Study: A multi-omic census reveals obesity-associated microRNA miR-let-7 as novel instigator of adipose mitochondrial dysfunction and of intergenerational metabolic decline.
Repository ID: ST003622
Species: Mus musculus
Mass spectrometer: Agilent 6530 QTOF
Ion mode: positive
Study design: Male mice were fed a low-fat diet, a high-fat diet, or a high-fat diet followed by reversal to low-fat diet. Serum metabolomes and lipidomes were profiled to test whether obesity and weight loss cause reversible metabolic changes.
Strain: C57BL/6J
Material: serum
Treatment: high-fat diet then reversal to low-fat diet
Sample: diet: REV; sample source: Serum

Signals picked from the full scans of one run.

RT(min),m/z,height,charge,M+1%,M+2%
1.01,357.250,7.8e2,-,-,-
1.02,104.070,4.3e3,-,-,-
1.02,138.053,4.0e3,-,-,-
1.02,115.038,3.4e3,-,-,-
1.02,181.018,2.5e3,-,-,-
1.02,58.066,1.8e3,-,-,-
1.02,365.104,1.2e3,-,-,-
1.02,159.057,1.1e3,-,-,-
1.02,161.093,7.1e2,-,-,-
1.02,148.093,1.5e3,-,-,-
1.03,385.123,1.3e3,-,-,-
1.03,173.041,1.2e3,-,-,-
1.03,209.017,1.2e3,-,-,-
1.03,316.777,1.1e3,-,-,-
1.03,150.111,8.0e2,-,-,-
1.03,330.751,7.8e2,-,-,-
1.03,224.877,7.6e2,-,-,-
1.03,448.673,7.2e2,-,-,-
1.03,257.075,2.0e3,-,-,-
1.03,244.081,1.4e3,-,-,-
1.03,374.740,1.2e3,-,-,-
1.03,171.076,9.7e2,-,-,-
1.03,209.020,9.4e2,-,-,-
1.03,369.253,8.6e2,-,-,-
1.03,578.814,8.2e2,-,-,-
1.03,338.798,7.7e2,-,-,-
1.03,548.615,7.7e2,-,-,-
1.03,165.094,7.6e2,-,-,-
1.03,460.903,7.6e2,-,-,-
1.03,458.707,6.9e2,-,-,-
1.04,254.825,2.8e3,-,-,-
1.04,322.999,2.0e3,-,-,-
1.04,214.836,1.2e3,-,-,-
1.04,273.050,1.1e3,-,-,-
1.04,220.069,8.3e2,-,-,-
1.04,246.097,7.2e2,-,-,-
1.05,188.128,3.4e3,-,-,-
1.05,323.004,1.8e3,-,-,-
1.05,314.782,1.7e3,-,-,-
1.05,380.214,1.3e3,-,-,-
1.05,518.864,1.1e3,-,-,-
1.05,374.734,1.1e3,-,-,-
1.05,159.109,8.9e2,-,-,-
1.05,97.026,7.4e2,-,-,-
1.05,198.089,3.1e3,-,-,-
1.05,382.217,1.9e3,-,-,-
1.05,402.940,1.7e3,-,-,-
1.05,367.135,1.7e3,-,-,-
1.05,344.982,1.3e3,-,-,-
1.05,396.209,1.3e3,-,-,-
1.05,287.116,1.1e3,-,-,-
1.05,312.785,1.1e3,-,-,-
1.05,251.155,8.9e2,-,-,-
1.05,266.139,7.5e2,-,-,-
1.05,376.735,7.2e2,-,-,-
1.06,129.078,3.4e3,-,-,-
1.06,189.156,2.6e3,-,-,-
1.06,280.843,1.8e3,-,-,-
1.06,367.221,1.7e3,-,-,-
1.06,247.129,1.3e3,-,-,-
1.06,98.060,1.2e3,-,-,-
1.06,287.124,1.2e3,-,-,-
1.06,370.744,9.2e2,-,-,-
1.06,176.164,3.8e3,-,-,-
1.06,282.838,1.3e3,-,-,-
1.06,231.135,1.3e3,-,-,-
1.06,134.030,7.8e2,-,-,-
1.06,266.850,6.9e2,-,-,-
1.06,578.818,6.9e2,-,-,-
1.07,190.145,3.7e3,-,-,-
1.07,155.054,2.4e3,-,-,-
1.07,180.898,1.5e3,-,-,-
1.07,255.098,1.2e3,-,-,-
1.07,316.781,9.3e2,-,-,-
1.07,263.010,9.2e2,-,-,-
1.07,456.714,8.7e2,-,-,-
1.07,104.996,7.9e2,-,-,-
1.07,328.998,7.7e2,-,-,-
1.07,191.045,2.3e3,-,-,-
1.07,120.987,1.8e3,-,-,-
1.07,367.139,1.1e3,-,-,-
1.07,520.854,8.7e2,-,-,-
1.07,432.014,7.8e2,-,-,-
1.08,222.880,2.2e3,-,-,-
1.08,130.082,1.9e3,-,-,-
1.08,148.089,1.5e3,-,-,-
1.08,121.170,1.1e3,-,-,-
1.08,271.128,1.0e3,-,-,-
1.08,159.066,7.4e2,-,-,-
1.08,119.017,2.7e3,-,-,-
1.08,271.041,2.1e3,-,-,-
1.08,206.894,1.8e3,-,-,-
1.08,259.093,1.7e3,-,-,-
1.08,402.945,1.3e3,-,-,-
1.08,173.091,1.0e3,-,-,-
1.08,340.797,9.2e2,-,-,-
1.08,338.801,8.5e2,-,-,-
1.08,161.025,8.1e2,-,-,-
1.08,285.906,7.6e2,-,-,-
1.08,191.147,7.4e2,-,-,-
1.09,150.113,3.0e3,-,-,-
1.09,484.275,2.2e3,1,30,-
1.09,104.993,8.2e2,-,-,-
1.09,224.130,8.2e2,-,-,-
1.09,226.950,8.1e2,-,-,-
1.10,158.963,1.7e3,-,-,-
1.10,208.892,1.1e3,-,-,-
1.10,567.911,7.1e2,-,-,-
1.10,212.103,2.7e3,-,-,-
1.10,507.952,2.4e3,-,-,-
1.10,293.176,1.8e3,-,-,-
1.10,529.932,1.1e3,-,-,-
1.10,130.122,9.3e2,-,-,-
1.10,531.932,8.2e2,-,-,-
1.10,465.966,8.2e2,-,-,-
1.10,591.926,7.2e2,-,-,-
1.11,449.993,3.9e3,-,-,-
1.11,572.095,1.7e3,-,-,-
1.11,451.991,1.5e3,-,-,-
1.11,511.983,1.3e3,-,-,-
1.11,414.018,1.2e3,-,-,-
1.11,533.962,1.2e3,-,-,-
1.11,565.909,1.1e3,-,-,-
1.11,717.115,1.1e3,-,-,-
1.11,761.072,9.7e2,-,-,-
1.11,142.051,9.4e2,-,-,-
1.11,224.875,8.5e2,-,-,-
1.11,739.098,8.1e2,-,-,-
1.11,135.001,7.1e2,-,-,-
1.11,107.090,1.7e3,-,-,-
1.11,509.950,1.6e3,-,-,-
1.11,414.012,1.4e3,-,-,-
1.11,490.007,1.0e3,-,-,-
1.11,220.034,7.1e2,-,-,-
1.12,132.988,2.9e3,-,-,-
1.12,165.013,1.8e3,-,-,-
1.12,148.092,1.6e3,-,-,-
1.12,216.923,1.6e3,-,-,-
1.12,106.171,1.3e3,-,-,-
1.12,88.076,1.1e3,-,-,-
1.12,178.061,7.2e2,-,-,-
1.12,140.161,7.2e2,-,-,-
1.12,523.932,7.2e2,-,-,-
1.12,90.977,2.2e3,-,-,-
1.12,162.216,2.0e3,-,-,-
1.12,959.964,8.1e2,-,-,-
1.12,234.086,8.1e2,-,-,-
1.12,265.020,7.2e2,-,-,-
1.12,460.017,6.8e2,-,-,-
1.13,64.081,1.4e3,-,-,-
1.13,137.067,1.1e3,-,-,-
1.13,106.197,7.8e2,-,-,-
1.13,282.050,3.6e3,-,-,-
1.13,357.154,2.0e3,-,-,-
1.13,174.087,1.2e3,-,-,-
1.13,324.033,1.0e3,-,-,-
1.13,197.054,8.9e2,-,-,-
1.14,349.171,2.2e3,-,-,-
1.14,247.164,1.8e3,-,-,-
1.14,206.150,1.5e3,-,-,-
1.14,509.158,1.4e3,-,-,-
1.14,180.895,9.5e2,-,-,-
1.14,361.176,6.9e2,-,-,-
1.14,323.007,1.5e3,-,-,-
1.14,103.040,1.4e3,-,-,-
1.14,174.147,1.2e3,-,-,-
1.15,142.943,4.0e3,-,-,-
1.15,192.033,2.3e3,-,-,-
1.15,196.095,1.8e3,-,-,-
1.15,170.090,1.5e3,-,-,-
1.15,375.162,1.0e3,-,-,-
1.15,570.022,7.4e2,-,-,-
1.16,141.066,3.8e3,-,-,-
1.16,260.931,1.2e3,-,-,-
1.16,498.929,9.7e2,-,-,-
1.16,151.044,8.3e2,-,-,-
1.16,439.012,7.6e2,-,-,-
1.16,258.114,6.9e2,-,-,-
1.16,258.936,3.3e3,-,-,-
1.16,375.051,2.2e3,-,-,-
1.16,237.000,2.0e3,-,-,-
1.16,298.948,1.6e3,-,-,-
1.16,145.052,1.3e3,-,-,-
1.16,310.977,1.1e3,-,-,-
1.16,397.032,9.0e2,-,-,-
1.16,224.126,8.4e2,-,-,-
1.17,248.113,3.3e3,-,-,-
1.17,334.996,2.6e3,-,-,-
1.17,356.978,1.8e3,-,-,-
1.17,215.017,1.6e3,-,-,-
1.17,148.960,1.5e3,-,-,-
1.17,216.947,1.3e3,-,-,-
1.17,564.028,1.2e3,-,-,-
1.17,288.998,1.1e3,-,-,-
1.17,150.997,9.9e2,-,-,-
1.17,365.075,9.8e2,-,-,-
1.17,436.927,9.5e2,-,-,-
1.17,548.033,8.0e2,-,-,-
1.17,380.095,7.8e2,-,-,-
1.17,200.049,7.5e2,-,-,-
